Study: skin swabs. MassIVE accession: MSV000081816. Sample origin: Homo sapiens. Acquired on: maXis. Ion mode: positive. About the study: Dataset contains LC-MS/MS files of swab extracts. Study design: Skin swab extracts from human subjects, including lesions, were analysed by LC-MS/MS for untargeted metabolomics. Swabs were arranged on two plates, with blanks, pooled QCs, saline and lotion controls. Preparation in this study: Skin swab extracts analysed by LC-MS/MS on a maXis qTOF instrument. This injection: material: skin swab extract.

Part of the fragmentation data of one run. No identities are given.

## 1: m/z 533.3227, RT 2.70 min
mz,intensity
530.3161,100
531.3176,64
336.2103,35
486.2839,27
248.1519,26
89.0623,22
514.2914,17
177.1159,16
293.1769,15
381.2365,14
308.2052,14
337.1992,13
265.1899,13
292.1693,13
521.2958,12
382.2450,11
423.9876,11
470.2838,11

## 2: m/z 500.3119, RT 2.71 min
mz,intensity
486.2848,100
306.1926,65
262.1657,44
500.3132,37
350.2325,37
307.1942,36
458.3109,34
409.1498,29
351.2207,27
404.1125,25
497.2318,22
394.2499,20
141.1417,18
173.0526,18
365.2322,18
398.0847,17
317.2153,15
263.1666,15

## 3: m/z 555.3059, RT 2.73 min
mz,intensity
552.2994,100
555.2985,53
553.3008,36
465.1872,5
133.0885,5

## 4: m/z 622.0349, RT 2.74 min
mz,intensity
622.0288,100
577.3474,3
477.9885,3
110.0737,2
311.9551,2
89.0609,2
287.9477,2
541.0091,2
540.0132,2
393.9672,2
548.2694,2
352.9427,2
607.3484,2
476.0233,2
227.9502,2
457.9781,2
475.9899,2
331.9544,2

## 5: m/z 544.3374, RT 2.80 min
mz,intensity
306.1879,100
530.3257,67
414.1113,41
262.1658,39
167.9981,37
95.0480,36
147.0817,36
350.2242,35
394.2252,35
530.2854,35
483.2597,34
541.2693,34
235.0656,33
530.2469,33
185.0901,31
403.1688,31
99.0414,30
307.1941,30

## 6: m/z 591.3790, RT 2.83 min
mz,intensity
574.3409,100
575.3580,34
588.5423,31
380.2367,28
336.2007,26
544.3326,24
233.1417,23
572.3448,23
248.1488,22
432.1667,20
107.0869,19
468.1910,19
134.0927,18
578.3215,17
534.7482,17
307.1596,16
579.7620,16
169.0948,16

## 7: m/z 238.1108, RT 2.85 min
mz,intensity
192.1020,100
120.0818,61
238.1074,36
166.0887,28
220.1004,23
193.1129,17
121.0798,12
192.1281,10
97.1033,8
220.1391,7
101.0404,7
103.0561,7
221.2257,6
117.0936,4

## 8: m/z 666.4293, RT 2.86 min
mz,intensity
622.0355,100
336.2060,17
619.3922,13
349.9602,11
618.3519,11
652.4805,10
454.2706,10
623.0394,10
657.7625,10
477.9938,9
663.9719,9
208.9716,9
373.9592,9
135.0821,8
406.2072,8
380.2375,8
229.1213,8
277.1495,8

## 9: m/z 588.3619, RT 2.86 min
mz,intensity
306.1933,100
394.2449,85
588.3619,73
350.2140,69
262.1647,47
438.2700,36
351.2232,27
395.2423,26
177.1128,16
352.2312,15
263.1714,15
289.1603,13
558.6562,13
233.0629,12
314.1820,12
95.0838,11
495.6783,11
198.1311,11

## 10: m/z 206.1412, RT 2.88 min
mz,intensity
206.1402,100
188.1280,15
186.0808,6
113.0588,4
102.0540,4
170.1154,3
189.1439,3
95.0487,2
85.0265,2
107.9293,2
145.9313,2
189.1260,2
160.9899,2

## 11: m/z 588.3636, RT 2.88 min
mz,intensity
350.2179,100
585.2938,75
588.3555,62
262.1625,55
586.2889,52
394.2468,42
466.2386,34
395.2482,32
117.0695,29
359.1426,28
547.3268,28
193.0895,26
264.1304,26
510.1562,25
544.3231,24
586.7847,24
380.0542,24
190.1634,23

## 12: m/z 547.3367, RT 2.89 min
mz,intensity
547.3318,100
177.1115,42
133.0875,27
531.3073,19
89.0614,13
382.2482,11
309.1966,10
338.2135,10
294.1894,9
451.2653,8
532.3220,7
466.9728,7
295.2106,7
306.1187,7
353.2146,7
459.3062,6
432.2933,6
470.2887,6

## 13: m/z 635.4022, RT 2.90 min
mz,intensity
618.3682,100
619.3683,26
380.2266,19
292.1805,18
468.2745,17
336.2001,15
248.1559,14
621.3880,8
424.2469,8
264.1749,8
590.3619,8
632.1208,7
114.0926,7
242.1487,7
364.1972,7
89.0579,6
416.2041,6
612.0904,6

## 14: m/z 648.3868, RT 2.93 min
mz,intensity
632.3828,100
648.3869,53
306.1916,39
631.3498,37
482.2943,28
394.2448,28
218.1387,26
350.2202,26
633.3850,23
438.2672,22
262.1632,20
307.1910,14
351.2209,9
483.3006,9
89.0626,8
634.3935,8
173.0796,6
395.2377,6

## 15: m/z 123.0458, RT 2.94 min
mz,intensity
123.0452,100
79.0559,18
113.9640,15
106.0481,12
116.9770,6

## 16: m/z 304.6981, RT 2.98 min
mz,intensity
89.0602,100
182.1132,79
146.1017,45
194.9430,44
177.1183,42
258.0839,36
296.1889,33
186.1237,31
240.9476,31
133.0858,29
255.1420,27
117.0904,27
239.1572,26
91.8725,10

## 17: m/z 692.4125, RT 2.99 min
mz,intensity
692.4086,100
676.4072,77
677.4166,34
675.3764,33
526.3194,29
438.2689,28
394.2408,27
482.2941,22
306.1900,18
155.0695,13
570.3328,12
287.1483,11
307.1958,11
483.3004,11
262.1657,10
690.2412,10
678.4381,10
157.0980,9

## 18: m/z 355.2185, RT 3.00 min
mz,intensity
338.7141,100
350.2166,66
336.2113,48
308.2062,45
291.1615,41
338.1971,40
133.0849,39
133.1111,38
275.1290,36
336.1780,36
347.1606,35
267.0718,34
101.0573,33
193.1091,33
339.1934,32
195.0301,31
267.1629,31
327.1938,30

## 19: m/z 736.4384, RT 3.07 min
mz,intensity
720.4393,100
721.4509,79
306.1922,60
438.2748,38
482.2975,38
394.2345,36
133.0912,30
733.0082,24
731.4812,20
526.3173,19
725.7062,19
644.8092,18
483.3055,17
350.2226,17
195.1210,16
394.8405,16
328.0764,16
719.4241,15

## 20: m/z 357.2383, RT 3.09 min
mz,intensity
340.2061,100
133.0889,51
177.1124,39
89.0613,35
199.1257,25
351.1987,22
221.1377,18
188.1022,16
348.7272,13
340.7086,13
239.1461,12
243.1557,11
309.1859,10
349.2271,10
168.1083,8
166.0948,8
218.0907,7
233.0675,7

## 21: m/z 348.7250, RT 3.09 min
mz,intensity
133.0872,100
89.0616,89
177.1129,56
134.0878,35
221.1408,35
340.2075,25
340.7145,20
265.1670,20
243.1522,20
339.0079,15
296.1919,14
146.0956,14
199.1286,11
188.0977,11
318.1930,11
184.0734,9
90.0671,9
290.0827,9

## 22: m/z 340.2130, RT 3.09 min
mz,intensity
133.0867,100
89.0606,86
177.1137,45
265.1649,15
199.1228,14
327.2042,13
340.2124,11
134.0902,10
155.1030,9
145.0986,8
176.1082,7
177.1502,7
268.1846,6
309.1859,6
329.6925,6
187.1489,5
178.1096,5
89.0869,5

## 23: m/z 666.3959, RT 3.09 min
mz,intensity
622.0350,100
666.3867,33
623.0326,32
228.9075,21
335.1770,15
558.0092,14
191.0876,14
589.2748,13
177.1196,12
444.2413,12
585.3046,12
290.9248,12
344.1848,12
315.1985,11
621.7042,11
607.2870,11
459.0302,11
269.1440,11

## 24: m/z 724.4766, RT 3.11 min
mz,intensity
724.4668,100
346.0869,33
722.3934,29
714.3266,26
634.3586,25
177.1131,25
187.1051,24
199.1502,20
175.0892,20
444.2126,20
119.0872,19
588.2167,19
722.5765,18
722.8632,18
671.3438,18
228.1140,18
143.0692,17
323.1822,17

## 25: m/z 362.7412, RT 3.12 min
mz,intensity
90.0876,100
103.0392,93
134.0891,91
177.1138,84
227.1350,83
103.0780,77
175.0318,77
361.2221,77
221.1304,72
272.1550,70
244.1625,66
265.1637,63
284.0676,63
178.1165,60
292.1822,60
158.0130,59
189.1358,54
207.1183,53

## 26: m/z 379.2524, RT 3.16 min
mz,intensity
362.2234,100
133.0856,80
89.0621,51
177.1150,41
373.2131,27
362.7199,22
188.1016,14
370.7428,13
295.6901,12
189.1126,11
371.2352,9
178.1217,9
124.0820,9
175.1002,9
155.1024,8
375.2002,8
309.1976,8
122.0652,8

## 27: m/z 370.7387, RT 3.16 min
mz,intensity
89.0616,100
133.0863,86
362.2254,54
177.1170,42
221.1387,31
175.1006,16
318.1992,13
123.0821,11
118.0921,11
322.1254,11
168.1234,11
283.1794,11
189.1238,10
309.1986,10
353.2211,10
87.0487,10
300.1673,10
197.1306,9

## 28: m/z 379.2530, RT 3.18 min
mz,intensity
133.0861,100
124.0804,56
89.0627,54
362.2309,53
239.1580,50
194.0952,42
147.0626,40
369.2184,40
210.1135,36
362.7278,36
371.7310,36
188.1085,33
265.1727,30
353.2107,30
142.0903,28
161.1162,28
370.7030,27
327.2142,26

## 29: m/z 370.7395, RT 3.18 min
mz,intensity
133.0849,100
89.0587,50
177.1127,43
103.0393,41
88.0458,33
133.1040,32
154.0853,31
281.1136,31
102.0673,29
353.2144,29
221.1326,27
155.1016,26
131.0685,26
189.1223,25
362.2304,23
175.0952,19
134.0737,19
162.1084,19

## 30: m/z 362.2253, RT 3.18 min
mz,intensity
133.0874,100
177.1125,74
89.0600,48
251.2023,43
263.1446,37
134.0956,35
305.1668,28
227.1300,27
344.2408,27
324.2098,26
288.1117,25
318.1631,25
326.2301,24
359.2422,23
120.0809,23
207.1450,21
151.1011,21
294.1773,20

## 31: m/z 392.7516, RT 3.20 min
mz,intensity
133.0854,100
89.0615,64
177.1122,39
221.1384,25
384.2392,24
265.1654,21
243.1531,9
384.7298,8
230.1551,7
391.1976,7
375.2026,7
219.1249,7
239.1483,6
105.0698,6
351.2590,6
76.0754,5
273.1496,5
159.0847,5

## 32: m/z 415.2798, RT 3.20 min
mz,intensity
177.1147,100
89.0613,94
133.0837,77
265.1611,75
134.0925,34
219.1179,31
177.0142,30
359.1678,29
173.0800,28
413.3658,27
196.1594,26
272.0200,25
228.1145,25
354.2301,25
397.2445,24
263.1395,23
406.7698,22
396.3710,21

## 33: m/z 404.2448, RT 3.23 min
mz,intensity
133.0874,100
177.1116,61
193.0485,50
144.0757,25
89.0595,24
395.2266,24
254.1474,23
209.0686,20
404.2460,19
394.2509,17
134.0854,16
224.0646,16
325.1321,15
362.1435,15
237.0784,15
387.1643,15
324.1660,15
218.1002,14

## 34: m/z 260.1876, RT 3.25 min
mz,intensity
260.1865,100
130.1236,18
131.1259,12
188.1326,9
242.1668,7
227.1235,7
192.0067,6
130.0966,5
214.1861,4
185.8947,4
170.1169,4
162.1292,2
210.9180,2

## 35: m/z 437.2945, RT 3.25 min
mz,intensity
133.0848,100
428.7807,95
177.1096,88
179.1153,55
101.0693,53
437.2941,49
176.9236,49
406.7522,49
243.1475,47
266.1707,45
184.1669,45
265.1712,44
142.9382,42
329.1433,42
327.1165,39
425.9756,39
159.1232,38
208.0139,37

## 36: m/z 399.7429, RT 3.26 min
mz,intensity
383.2605,100
353.1784,32
316.6904,32
317.0816,27
271.0893,27
191.1280,26
89.0607,24
384.2750,24
392.7485,24
290.1407,22
363.1780,22
365.2513,21
103.0355,19
177.1129,19
383.3127,19
186.8993,15
231.1353,13
248.0803,9

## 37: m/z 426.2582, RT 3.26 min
mz,intensity
89.0611,100
133.0873,71
417.2382,66
177.1141,53
232.1315,38
417.7390,25
406.7491,23
210.1211,19
134.0892,19
166.0876,19
407.2476,18
418.2400,18
178.1157,18
221.1370,17
375.2051,13
294.1441,9
199.1609,8
175.0940,8

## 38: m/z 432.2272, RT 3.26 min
mz,intensity
228.1224,100
362.2199,48
133.0818,48
131.0704,33
177.1258,29
358.9134,29
403.2142,29
241.1110,28
276.1974,28
336.1885,28
240.1184,27
193.0462,25
179.0683,24
381.7076,24
247.0232,23
381.2107,23
415.2461,23
280.2255,22

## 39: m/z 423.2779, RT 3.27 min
mz,intensity
133.0860,100
414.7596,67
177.1124,40
89.0612,35
406.2459,30
417.2332,28
221.1395,19
155.0979,19
406.7545,18
415.2598,18
265.1621,16
243.1517,15
134.0914,11
191.0960,11
129.1056,11
417.7586,10
232.1385,10
272.1141,10

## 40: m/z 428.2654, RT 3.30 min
mz,intensity
133.0866,100
89.0610,40
221.1376,30
177.1125,29
265.1644,14
134.0913,10
283.1739,9
239.1476,9
130.0890,7
199.1252,7
87.0470,7
243.1546,6
222.1480,5
190.1165,5
102.0688,5
157.0882,5
216.1188,5
159.1042,5

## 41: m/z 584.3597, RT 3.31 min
mz,intensity
578.3205,100
567.3251,97
576.3450,95
577.2969,72
89.0561,56
98.9791,50
199.0981,48
577.8577,47
575.8478,44
564.7996,42
567.8265,42
305.1571,41
133.0867,41
458.7368,41
219.1292,40
371.1883,40
217.1041,40
201.0849,39

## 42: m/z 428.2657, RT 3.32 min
mz,intensity
133.0859,100
177.1125,72
89.0617,64
221.1436,40
353.2217,19
265.1577,17
228.1178,17
193.0493,17
315.1884,14
334.1873,13
155.0942,13
244.1510,13
103.0354,12
293.0706,12
287.1431,12
362.1801,12
428.2624,11
406.2445,11

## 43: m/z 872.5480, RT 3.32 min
mz,intensity
872.5374,100
175.1025,23
357.1511,21
864.5834,21
181.0805,19
181.0575,19
126.0267,19
346.0928,18
525.2368,18
133.0890,17
89.0620,17
161.1024,17
820.4920,17
855.5222,17
624.8036,16
799.3794,16
664.6559,15
105.0560,15

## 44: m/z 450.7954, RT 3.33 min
mz,intensity
193.0495,100
449.2673,74
133.0840,22
194.0490,21
89.0580,17
103.0398,15
221.1315,13
448.2071,12
178.1159,12
431.1934,11
265.1662,11
147.0988,9
449.2068,8
443.7556,8
448.2795,8
210.1188,8
435.2512,8
237.0731,7

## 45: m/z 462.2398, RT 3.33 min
mz,intensity
190.8260,100
242.9705,100
444.1892,97
89.0611,85
133.0852,80
219.1201,78
161.0438,73
148.0483,71
417.8818,69
348.7606,68
201.1651,62
419.9882,61
295.1702,60
397.1064,59
419.1794,56
325.1739,48
299.1654,47
228.1316,45

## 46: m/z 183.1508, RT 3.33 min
mz,intensity
183.1524,100
156.1371,99
141.9597,45
97.9696,40
157.1423,36
161.0987,31
159.9681,30
99.9714,20
180.0172,16
113.9674,16
160.9664,16
100.9384,14
138.9953,9
137.0942,7
179.8712,7

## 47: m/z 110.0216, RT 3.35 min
mz,intensity
98.5117,100
97.0019,37
99.0140,29

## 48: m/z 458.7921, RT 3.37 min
mz,intensity
133.0852,100
177.1135,29
89.0602,27
221.1401,26
103.0393,26
441.2673,22
199.1233,21
309.1931,18
131.0783,13
243.1465,11
129.0562,8
102.0689,8
190.9529,8
283.1763,7
397.2443,7
451.2830,7
383.2244,7
89.0383,7

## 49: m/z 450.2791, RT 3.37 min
mz,intensity
133.0865,100
89.0605,72
177.1119,67
193.0497,57
199.1248,30
155.0996,24
221.1470,17
209.1197,16
239.1326,15
195.0899,15
327.2177,15
222.1516,14
389.2616,13
203.0912,12
261.1396,11
205.1508,11
432.9282,11
165.0186,11

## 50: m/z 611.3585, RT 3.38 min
mz,intensity
611.3608,100
87.0420,28
99.0448,23
415.2578,19
133.0849,19
95.0455,19
131.0839,18
285.1720,16
406.9830,15
543.9161,15
589.8542,14
184.1040,14
175.0922,13
225.1040,13
462.2589,13
299.1456,13
330.0754,13
265.1546,12

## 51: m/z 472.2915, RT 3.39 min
mz,intensity
133.0853,100
89.0611,55
177.1126,51
221.1413,25
155.0994,14
243.1507,11
265.1684,9
90.0665,6
176.1133,6
103.0392,5
219.1223,5
131.0690,5
351.2010,5
134.0872,5
308.1779,5
203.1243,4
466.7790,4

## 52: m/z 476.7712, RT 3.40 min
mz,intensity
193.0478,100
133.0864,49
209.1373,22
134.1031,20
459.2481,19
237.0748,19
89.0623,18
149.0267,17
199.1139,17
243.1395,16
201.1209,16
459.2898,14
295.1718,13
147.0944,13
103.0765,13
144.0617,13
177.1149,13
234.0912,13

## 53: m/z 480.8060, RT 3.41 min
mz,intensity
133.0863,100
177.1138,42
89.0619,37
221.1416,25
480.8027,17
103.0409,16
147.0610,16
251.1372,14
295.1768,14
168.1021,13
175.0931,13
131.0687,13
199.1266,13
309.1927,13
283.1699,12
325.1954,12
239.1215,12
243.1518,12

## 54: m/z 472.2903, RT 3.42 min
mz,intensity
177.1117,100
133.0904,89
89.0623,54
237.0739,30
178.1164,29
452.2413,28
221.1322,26
145.1134,25
265.1668,25
460.0423,24
105.0901,21
191.0932,20
309.2315,19
155.1148,19
248.0311,19
336.8635,19
347.1485,19
107.0707,18

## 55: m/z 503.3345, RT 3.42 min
mz,intensity
89.0619,100
133.0858,75
177.1120,44
221.1379,41
501.2600,41
265.1630,21
501.7565,19
309.1883,19
243.1561,17
87.0452,16
494.3163,14
175.0930,12
445.9362,11
295.7017,9
472.2584,9
373.1722,9
208.1499,9
398.2519,9

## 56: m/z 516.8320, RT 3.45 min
mz,intensity
133.0867,100
177.1082,52
166.0897,38
188.1058,30
514.3097,30
232.1320,27
103.0780,26
515.2969,26
134.0926,23
89.0589,21
84.0965,20
271.1193,19
506.3010,19
219.1300,19
349.0734,16
341.2264,16
291.0388,15
199.0943,14

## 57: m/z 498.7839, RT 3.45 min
mz,intensity
177.1121,100
133.0853,62
490.2887,59
161.1166,49
159.0922,37
163.0981,36
428.0387,36
496.2792,35
87.0434,34
80.0581,32
208.1068,31
479.7962,31
217.1019,29
497.1814,28
324.1097,26
349.0405,26
496.8080,26
488.7950,25

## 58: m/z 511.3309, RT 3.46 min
mz,intensity
133.0871,100
177.1109,56
155.0961,48
502.8091,47
199.1255,33
503.3151,28
243.1503,25
131.0682,24
222.1374,21
221.1384,21
503.8362,20
208.1414,19
261.1297,19
508.2387,19
310.2033,19
338.7073,18
375.2247,18
341.1806,18

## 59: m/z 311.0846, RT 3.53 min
mz,intensity
311.0809,100
108.0467,25
156.0807,19
85.1033,14
121.0367,14
293.1770,12
93.0583,12
156.0131,12
218.0251,12
159.0579,11
252.1232,10
268.9791,9
246.1051,8
309.2684,6
201.0827,6
131.0641,6
293.1336,5
253.0508,4

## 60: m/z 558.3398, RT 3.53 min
mz,intensity
133.0862,100
177.1128,85
546.8445,43
89.0600,41
555.3601,33
547.3456,30
558.3391,23
549.3135,22
276.1668,20
556.3683,14
531.2541,13
131.0738,12
231.1547,12
523.2830,12
265.1705,12
327.2002,11
103.0395,11
230.1475,10

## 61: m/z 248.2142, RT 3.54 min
mz,intensity
248.2123,100
123.1179,22
124.1284,8
195.0784,8
229.0775,7
154.1543,7
203.1133,7
95.0761,5
204.1209,5

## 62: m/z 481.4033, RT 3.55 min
mz,intensity
481.4008,100
140.1453,11
343.2740,5
342.2696,5
465.2672,5
350.0605,4
288.1633,4
95.0491,4
419.2267,4
327.2009,3
229.1443,3
460.0007,3
125.1060,3
429.9534,3
177.1092,3
239.1460,3
415.2809,3
478.2755,3

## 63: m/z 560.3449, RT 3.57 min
mz,intensity
133.0859,100
221.1366,60
309.1911,45
283.1665,36
177.1109,33
265.1607,29
287.1523,29
558.3195,29
560.3483,29
537.0146,28
507.4951,27
553.8477,27
414.7842,27
558.2777,26
237.0737,26
117.0858,23
89.0684,23
161.1248,23

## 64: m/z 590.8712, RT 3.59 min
mz,intensity
133.0854,100
177.1125,48
353.2173,33
221.1405,23
265.1626,14
309.1959,13
117.0955,13
327.2024,12
282.1855,12
588.7533,11
134.0887,11
260.0554,11
568.8541,10
266.1715,10
397.2475,9
573.3447,9
124.0865,9
208.1401,9

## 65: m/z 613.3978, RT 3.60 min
mz,intensity
133.0867,100
177.1124,38
89.0601,34
221.1399,21
243.1502,12
134.0925,9
199.1281,9
309.1925,9
353.2193,8
611.3223,7
117.0935,7
222.1470,6
113.0632,6
604.3642,6
124.0807,5
610.3126,5
309.2257,4
611.8371,4

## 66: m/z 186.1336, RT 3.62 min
mz,intensity
163.1162,100
145.9261,26
146.1084,18
144.9891,17
119.9763,16
145.1031,16
163.1381,15
167.1011,13
119.0706,12
101.9403,12
99.0617,11
163.9410,10
168.0264,6

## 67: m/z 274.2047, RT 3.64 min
mz,intensity
274.2039,100
144.1393,64
188.1281,45
170.1130,15
251.0875,11
124.0733,9
258.1937,8
219.1682,8
190.1039,8
188.1660,7
88.0792,7
193.1234,7
158.1216,6
239.1636,6

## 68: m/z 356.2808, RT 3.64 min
mz,intensity
356.2772,100
228.1183,20
164.9267,17
179.1867,12
237.1553,11
248.0899,11
301.1437,10
319.2011,8
326.1991,7
319.1243,6
340.1833,6
317.2162,3
127.1126,2

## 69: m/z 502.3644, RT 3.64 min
mz,intensity
502.3599,100
485.3242,74
133.0839,56
89.0623,23
296.1965,18
294.1276,17
242.0454,15
147.1016,14
500.3364,13
177.1125,13
245.1389,13
478.2784,13
87.0474,13
147.1150,12
398.9188,12
251.0423,12
309.1910,12
500.5362,12

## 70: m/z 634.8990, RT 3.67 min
mz,intensity
89.0602,100
633.3344,75
103.0421,70
133.0875,65
221.1379,60
210.1180,41
147.0625,40
102.0696,36
429.2147,31
604.7822,31
163.0932,29
337.0983,29
177.1099,28
198.1004,28
281.0992,28
134.0865,27
558.2154,27
125.0974,27

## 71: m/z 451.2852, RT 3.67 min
mz,intensity
133.0866,100
89.0620,64
177.1118,48
265.1722,19
166.0923,14
210.1144,13
168.1065,12
178.1191,12
232.1320,10
438.2609,10
91.0774,10
254.1453,10
309.6820,10
156.0838,9
139.0522,9
255.1601,8
167.0945,8
190.1603,8

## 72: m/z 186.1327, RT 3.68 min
mz,intensity
163.1168,100
186.1309,84
127.0932,19
145.1095,14
145.1492,9
89.0431,8
128.0963,8
159.9732,7
181.1283,6

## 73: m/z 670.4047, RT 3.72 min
mz,intensity
622.0276,100
177.1113,88
89.0600,67
133.0861,45
662.8251,41
623.0380,36
133.0645,34
260.1105,32
629.3032,31
221.1374,29
283.1762,26
656.6121,25
536.8531,25
227.1290,24
332.8974,23
341.2266,22
503.7245,22
299.1860,22

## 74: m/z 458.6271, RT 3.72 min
mz,intensity
133.0865,100
177.1131,57
89.0615,53
175.0983,43
147.0639,35
199.0937,33
255.1360,27
155.1029,25
268.9863,25
401.2698,25
187.1219,24
326.1180,24
453.2172,24
370.2457,23
223.1601,23
220.1228,22
115.0693,22
291.8147,22
